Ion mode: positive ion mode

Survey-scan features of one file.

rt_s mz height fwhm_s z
692 337.279 1.0e2 14 1
693 158.963 7.5e1 30 -
693 597.305 6.5e1 8 -
695 479.301 9.8e1 13 -
696 353.270 1.3e2 14 -
697 522.292 1.8e2 7 1
699 279.234 2.1e2 11 -
700 335.262 1.1e2 6 -
701 522.283 1.4e2 4 -
704 496.340 8.3e1 10 -
704 335.259 1.0e2 12 -
714 528.408 8.0e1 6 -
715 484.388 1.3e2 10 -
716 380.339 9.5e1 9 -
716 336.290 7.4e1 5 -
716 454.373 6.8e1 5 -
716 335.271 2.4e2 4 -
716 440.360 1.3e2 12 1
716 424.365 8.4e1 16 -
716 423.333 7.0e1 9 -
717 401.288 1.8e2 12 -
717 357.263 1.4e2 12 -
717 396.334 9.9e1 7 -
717 410.348 1.1e2 21 -
718 335.276 2.2e2 7 -
718 445.317 1.0e2 12 -
718 158.960 6.4e1 6 -
718 380.332 1.1e2 8 -
719 579.292 7.8e1 9 -
721 336.292 6.9e1 4 -
721 454.297 2.4e2 8 -
724 496.340 7.0e2 16 1
725 498.373 7.8e1 2 -
727 380.336 9.3e1 8 -
731 357.268 8.1e1 7 -
732 424.359 6.3e1 4 -
733 454.295 1.5e2 8 -
733 380.341 7.0e1 4 -
739 522.362 7.4e1 4 -
745 522.356 2.0e2 11 -
766 429.319 6.7e1 12 1
784 337.274 2.1e2 27 -
784 139.988 6.2e1 15 -
785 417.240 7.5e1 15 -
787 417.245 7.7e1 8 -
794 447.251 9.1e1 5 -
796 505.259 6.8e1 5 -
798 447.255 1.1e2 5 -
799 539.196 7.0e1 8 -
799 311.258 3.7e2 33 1
800 465.261 1.6e2 29 1
800 312.266 9.4e1 3 -
800 483.272 7.5e1 22 -
802 447.252 1.0e2 4 -
806 312.263 7.7e1 14 -
806 539.190 6.8e1 21 1
814 417.243 7.6e1 29 -
815 337.275 8.1e1 11 -
818 447.248 9.7e1 14 -
821 465.264 1.0e2 11 -
827 184.987 6.6e1 20 -
842 445.122 1.1e2 10 -
842 184.984 6.4e1 4 -
842 485.110 6.3e1 5 -
844 311.260 1.0e2 5 -
846 335.151 8.8e1 11 -
847 447.250 3.9e2 46 -
847 466.265 1.2e2 14 -
847 335.156 1.0e2 4 1
847 279.233 2.3e2 10 -
848 270.097 1.0e2 33 -
849 448.257 1.0e2 36 -
849 505.256 8.9e1 20 1
850 465.261 4.5e2 35 -
850 539.191 1.2e2 29 -
851 311.259 1.2e2 34 -
854 466.266 1.1e2 36 -
857 184.987 7.4e1 24 -
864 313.275 1.6e2 36 -
864 541.194 7.6e1 12 -
865 505.250 9.3e1 10 -
873 505.251 8.3e1 4 -
873 539.199 9.7e1 11 -
875 256.263 1.9e2 8 -
876 256.265 1.9e2 7 1
877 184.986 7.2e1 8 -
878 465.261 2.7e2 17 -
879 448.257 7.1e1 3 -
879 541.192 7.0e1 3 -
879 654.334 6.9e1 7 1
879 270.096 6.6e1 11 -
880 637.304 3.3e2 6 1
880 539.185 8.0e1 4 -
882 541.200 6.7e1 8 -
884 184.987 7.3e1 13 -
885 505.253 8.8e1 11 -
890 282.281 1.8e2 9 -
894 243.886 8.4e1 14 -
898 339.167 6.8e1 6 -
899 337.165 1.3e2 6 -
900 337.170 1.1e2 7 1
902 243.883 1.0e2 5 -
902 243.889 9.9e1 6 -
902 141.983 9.1e1 15 -
904 308.296 8.5e1 6 -
906 143.961 1.1e2 55 -
906 112.517 9.7e1 39 -
906 140.996 7.8e1 6 -
906 115.967 6.2e1 30 -
907 140.993 8.3e1 16 -
908 313.276 9.0e1 16 -
908 182.963 7.2e1 6 -
909 111.521 1.5e2 43 -
909 182.965 7.8e1 25 -
909 184.986 1.2e2 29 -
909 100.012 6.6e1 47 -
910 113.016 9.0e1 45 -
911 111.016 8.1e2 63 -
911 313.279 6.9e1 6 -
912 112.015 4.3e2 54 -
913 243.883 9.2e1 7 -
914 100.509 2.3e2 51 -
914 507.269 6.9e1 16 -
915 141.983 9.3e1 16 -
915 139.989 1.9e2 53 -
917 555.179 1.8e2 5 -
917 584.207 1.2e2 6 -
918 371.101 7.9e2 5 1
918 559.129 7.9e2 6 1
918 593.274 3.6e2 6 1
918 554.175 3.1e2 5 -
918 582.208 2.8e2 5 -
918 519.139 2.2e2 5 -
918 583.204 1.8e2 3 -
918 556.175 1.4e2 4 -
918 355.073 6.9e1 4 -
918 568.192 2.9e2 6 1
918 537.152 9.9e1 5 -
918 223.065 7.0e1 4 -
919 521.141 7.8e1 5 -
922 243.887 1.0e2 5 -
922 144.983 6.7e1 16 -
923 140.994 6.3e1 15 -
924 334.314 9.5e1 4 -
925 184.986 9.9e1 27 -
926 182.965 7.4e1 6 -
930 184.989 1.1e2 5 -
930 334.312 6.9e1 5 -
934 243.887 8.6e1 20 -
941 406.333 1.1e2 14 1
941 384.350 7.5e1 10 -
944 763.441 7.0e1 5 -
944 182.964 6.3e1 16 -
945 143.963 7.2e1 23 -
946 406.328 8.7e1 6 -
947 395.221 2.4e2 4 1
954 184.989 6.1e1 3 -
957 284.292 8.0e2 5 -
957 285.300 2.0e2 5 -
957 184.986 6.5e1 11 -
960 250.176 6.7e1 6 -
960 228.195 6.4e1 5 -
961 311.310 1.3e3 6 1
961 293.284 2.3e2 5 1
961 367.286 1.1e2 3 -
961 144.982 6.7e1 6 -
961 310.288 2.2e3 3 -
961 293.287 2.0e2 6 1
961 619.611 1.3e2 5 -
961 620.617 8.7e1 6 -
962 222.150 6.4e1 6 -
970 337.331 4.7e2 4 1
971 319.301 3.7e2 5 1
971 268.230 8.4e1 3 -
971 336.323 1.3e3 5 -
975 656.224 3.6e2 4 1
975 445.122 1.5e2 3 -
975 593.161 1.0e2 3 -
976 633.150 2.1e3 4 1
976 628.194 1.3e3 3 1
976 642.212 5.3e2 4 1
976 371.105 3.2e2 3 1
976 649.127 1.5e2 3 -
976 611.165 8.2e1 3 -
976 651.128 7.3e1 4 -
984 144.984 9.2e1 55 -
986 101.071 1.6e2 57 -
990 610.185 1.9e2 9 1
990 624.207 7.6e1 8 1
992 324.330 2.0e2 5 1
993 144.984 8.4e1 47 -
1000 413.267 9.0e2 4 1
1000 803.544 1.8e2 4 1
1000 149.025 1.4e2 4 -
1000 279.163 7.6e1 4 -
1000 391.287 5.8e2 4 -
1001 393.298 2.5e2 5 1
1004 414.278 6.2e1 3 -
1010 536.167 1.8e2 7 1
1018 702.214 2.3e2 3 -
1018 707.169 1.8e2 3 -
1018 251.186 7.0e1 2 -
1018 716.225 6.4e1 2 -
1019 709.176 7.9e1 4 -
1019 341.158 2.1e2 4 -
1019 697.660 1.1e2 5 -
1020 675.675 4.8e3 4 1
1020 338.302 2.7e3 3 -
1020 338.878 1.9e3 4 1
1020 340.380 1.2e3 2 -
1020 340.032 9.1e2 4 -
1020 321.315 6.9e2 5 1
1020 338.778 5.9e2 4 -
1020 406.328 5.6e2 4 1
1020 340.784 5.5e2 3 -
1020 339.656 4.2e2 3 -
1020 341.303 2.7e2 3 -
1020 340.928 2.6e2 3 -
1020 339.516 1.9e2 4 -
1020 339.794 1.9e2 4 -
1020 340.537 1.6e2 3 -
1020 374.308 1.0e2 4 -
1020 360.325 8.9e1 5 -
1020 303.310 8.9e1 5 -
1020 284.185 1.1e2 6 1
1020 649.656 7.2e1 4 -
1020 376.325 6.8e1 3 -
1020 193.158 6.3e1 4 -
1021 228.197 2.9e2 5 1
1021 312.327 4.0e2 5 1
1021 266.174 2.7e2 6 -
1022 250.180 3.5e2 7 1
1028 750.525 3.0e2 5 1
1028 685.437 2.7e2 6 1
1028 694.496 1.4e2 4 -
1028 709.516 1.1e2 4 -
1029 764.534 2.5e2 6 1
1029 708.512 2.1e2 6 1
1029 763.522 1.9e2 5 -
1029 663.463 1.6e2 6 1
1029 695.508 7.0e1 6 -
1033 636.639 6.6e1 9 -
1038 338.346 1.8e2 9 -
1038 592.581 6.2e1 12 -
1040 608.611 6.2e1 12 -
1040 144.986 6.9e1 6 -
1050 338.348 9.0e1 4 -
1055 171.186 2.2e2 3 -
1055 102.129 6.7e1 5 -
1055 778.235 1.3e2 3 -
1056 781.188 1.0e3 3 1
1056 776.239 2.1e2 5 -
1056 790.249 8.4e1 5 -
1056 797.166 1.5e2 3 -
1057 467.105 1.7e2 3 1
1057 799.168 7.7e1 4 1
1059 430.916 8.2e1 9 -
1059 226.954 1.4e2 11 -
1060 265.966 6.7e1 8 -
1062 338.345 7.3e1 8 -
1068 144.982 4.3e2 16 -
1068 146.981 2.6e2 15 -
1068 103.957 1.5e2 14 -
1069 100.508 5.2e2 2 -
1069 494.812 3.9e2 2 -
1069 449.792 3.4e2 2 -
1069 112.517 1.9e2 2 -
1069 302.896 1.4e2 3 -
1069 488.817 1.4e2 3 -
1069 486.822 1.3e2 2 -
1069 495.808 1.2e2 2 -
1069 112.015 4.8e2 3 -
1069 143.961 3.5e2 2 -
1069 149.955 3.4e2 2 -
1069 308.890 1.2e2 4 -
1070 243.886 1.8e2 3 1
1070 153.956 1.3e2 3 -
1070 270.890 9.3e1 5 -
1070 282.914 1.2e2 7 -
1070 303.887 1.2e2 12 -
1070 358.814 6.8e1 3 -
1072 274.864 8.2e1 5 -
1072 165.984 6.7e1 3 -
1072 241.884 4.8e2 6 1
1072 239.893 6.9e1 5 -
1073 213.892 8.1e1 6 -
1073 254.916 7.5e1 5 -
1073 172.959 1.2e2 3 -
1073 131.933 9.3e1 3 -
1074 199.983 8.2e1 4 -
1076 158.961 4.9e2 20 -
1076 182.985 2.1e2 16 1
1076 128.953 1.7e2 19 1
1076 453.790 6.9e1 3 -
1077 111.980 1.2e2 6 -
1077 171.995 6.5e1 13 -
1077 147.968 6.5e1 7 -
1078 110.018 2.2e2 18 -
1078 154.991 1.9e2 13 -
1078 258.886 1.7e2 4 -
1079 147.970 7.7e1 9 -
1079 258.888 1.8e2 20 -
1081 141.957 6.7e2 46 -
1081 130.967 2.5e2 20 -
1081 159.970 8.6e1 16 -
1082 113.962 5.9e2 27 -
1082 139.962 6.9e1 2 -
1082 408.792 8.6e1 10 -
1082 363.788 7.5e1 8 -
1085 287.891 1.4e2 17 1
1086 142.964 7.8e1 23 -
1086 114.965 7.2e1 6 -
1087 363.795 7.3e1 13 -
1087 186.957 8.1e1 10 -
1089 246.864 2.0e2 10 -
1090 408.788 6.2e1 10 -
1097 186.958 7.1e1 15 -
